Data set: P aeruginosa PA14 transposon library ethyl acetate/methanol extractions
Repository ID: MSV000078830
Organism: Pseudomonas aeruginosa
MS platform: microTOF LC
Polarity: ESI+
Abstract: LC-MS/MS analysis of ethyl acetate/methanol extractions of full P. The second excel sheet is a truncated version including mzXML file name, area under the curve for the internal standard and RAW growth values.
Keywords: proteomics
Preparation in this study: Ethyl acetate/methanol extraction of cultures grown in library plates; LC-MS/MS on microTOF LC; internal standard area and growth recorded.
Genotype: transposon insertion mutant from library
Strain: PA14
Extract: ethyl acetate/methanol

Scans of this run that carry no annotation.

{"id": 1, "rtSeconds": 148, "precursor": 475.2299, "mz": [121.030, 122.070, 171.082, 183.143, 184.076, 205.042, 219.082, 223.140, 226.120, 229.155, 241.092, 247.077, 313.144, 335.105, 396.150, 427.222, 441.207, 455.173], "intensity": [0.057, 0.055, 0.086, 0.069, 0.050, 0.052, 0.270, 0.064, 0.055, 1.000, 0.053, 0.119, 0.058, 0.060, 0.065, 0.052, 0.065, 0.057]}

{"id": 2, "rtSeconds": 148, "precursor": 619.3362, "mz": [104.050, 129.101, 147.118, 181.099, 201.108, 209.132, 212.111, 217.135, 226.154, 229.105, 244.168, 245.157, 341.180, 376.173, 391.231, 473.224, 474.211, 619.338], "intensity": [0.104, 0.133, 0.111, 0.100, 0.181, 0.144, 0.129, 0.131, 0.116, 0.218, 1.000, 0.233, 0.118, 0.492, 0.183, 0.144, 0.094, 0.237]}

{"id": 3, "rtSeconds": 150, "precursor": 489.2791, "mz": [70.064, 116.073, 120.080, 136.074, 183.148, 201.123, 211.144, 212.145, 229.149, 233.130, 244.132, 245.130, 246.130, 261.127, 263.138, 279.134, 374.212, 376.181], "intensity": [0.094, 0.157, 0.206, 0.105, 0.204, 0.098, 0.381, 0.076, 0.078, 0.475, 0.076, 1.000, 0.180, 0.317, 0.242, 0.131, 0.168, 0.180]}

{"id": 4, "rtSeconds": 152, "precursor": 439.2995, "mz": [70.066, 86.096, 98.060, 126.055, 183.150, 184.155, 195.117, 211.145, 229.157, 230.159, 326.209, 327.212], "intensity": [0.143, 0.089, 0.118, 0.031, 0.364, 0.038, 0.034, 0.312, 1.000, 0.084, 0.512, 0.090]}

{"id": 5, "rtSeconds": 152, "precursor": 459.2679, "mz": [70.066, 98.062, 126.059, 169.135, 170.140, 197.129, 198.136, 217.137, 263.141, 264.146, 360.193, 361.193, 362.193], "intensity": [0.094, 0.047, 0.051, 0.341, 0.048, 0.152, 0.053, 0.041, 1.000, 0.150, 0.710, 0.117, 0.042]}

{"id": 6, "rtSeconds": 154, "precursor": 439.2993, "mz": [70.066, 86.098, 98.061, 116.072, 126.058, 183.152, 184.151, 195.115, 211.146, 212.149, 213.129, 229.156, 230.161, 326.209, 327.212], "intensity": [0.109, 0.130, 0.054, 0.048, 0.064, 0.658, 0.061, 0.069, 0.548, 0.048, 0.030, 1.000, 0.124, 0.786, 0.117]}

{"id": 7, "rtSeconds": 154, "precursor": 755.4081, "mz": [86.098, 167.083, 184.110, 195.078, 203.068, 212.105, 229.157, 230.159, 267.133, 309.149, 316.153, 326.177, 343.199, 413.202, 440.251, 441.255, 482.221, 527.245], "intensity": [0.050, 0.056, 0.104, 0.058, 0.048, 0.748, 1.000, 0.105, 0.036, 0.065, 0.079, 0.041, 0.051, 0.034, 0.705, 0.145, 0.050, 0.054]}

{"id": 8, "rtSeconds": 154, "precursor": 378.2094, "mz": [70.066, 86.097, 110.026, 115.055, 157.061, 167.082, 175.071, 183.144, 184.109, 195.082, 203.067, 212.102, 213.107, 229.154, 239.138, 270.146, 300.123, 309.148], "intensity": [0.573, 0.994, 0.348, 0.448, 0.430, 1.000, 0.397, 0.339, 0.636, 0.209, 0.633, 0.651, 0.251, 0.679, 0.203, 0.276, 0.249, 0.558]}

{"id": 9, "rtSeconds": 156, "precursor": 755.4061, "mz": [86.097, 166.085, 167.084, 184.111, 212.105, 213.105, 217.124, 229.155, 230.167, 239.147, 244.130, 264.139, 309.147, 316.150, 423.225, 440.250, 441.267, 473.204], "intensity": [0.199, 0.136, 0.150, 0.561, 1.000, 0.208, 0.211, 0.858, 0.156, 0.136, 0.145, 0.127, 0.150, 0.165, 0.124, 0.934, 0.147, 0.156]}

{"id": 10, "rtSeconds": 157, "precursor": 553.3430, "mz": [126.067, 195.112, 200.140, 211.144, 212.108, 213.091, 228.135, 229.156, 244.129, 314.173, 325.189, 326.207, 327.214, 328.214, 343.198, 344.182, 439.189, 440.255], "intensity": [0.078, 0.063, 0.116, 0.133, 0.149, 0.243, 0.066, 0.888, 0.104, 0.058, 0.059, 1.000, 0.318, 0.057, 0.051, 0.128, 0.079, 0.065]}

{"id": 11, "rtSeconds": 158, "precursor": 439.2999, "mz": [70.067, 86.098, 98.061, 116.073, 183.151, 184.153, 211.146, 212.147, 229.156, 324.230, 326.210], "intensity": [0.093, 0.129, 0.047, 0.122, 0.868, 0.085, 1.000, 0.075, 0.222, 0.078, 0.133]}

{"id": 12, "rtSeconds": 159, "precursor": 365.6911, "mz": [70.067, 86.097, 120.078, 130.085, 147.110, 153.115, 167.085, 168.082, 173.132, 217.138, 222.075, 226.151, 230.087, 244.164, 245.138, 250.132, 276.064, 341.200], "intensity": [0.079, 0.081, 0.086, 0.089, 0.160, 0.071, 0.715, 0.097, 0.071, 0.395, 0.081, 0.217, 0.086, 1.000, 0.209, 0.076, 0.081, 0.084]}
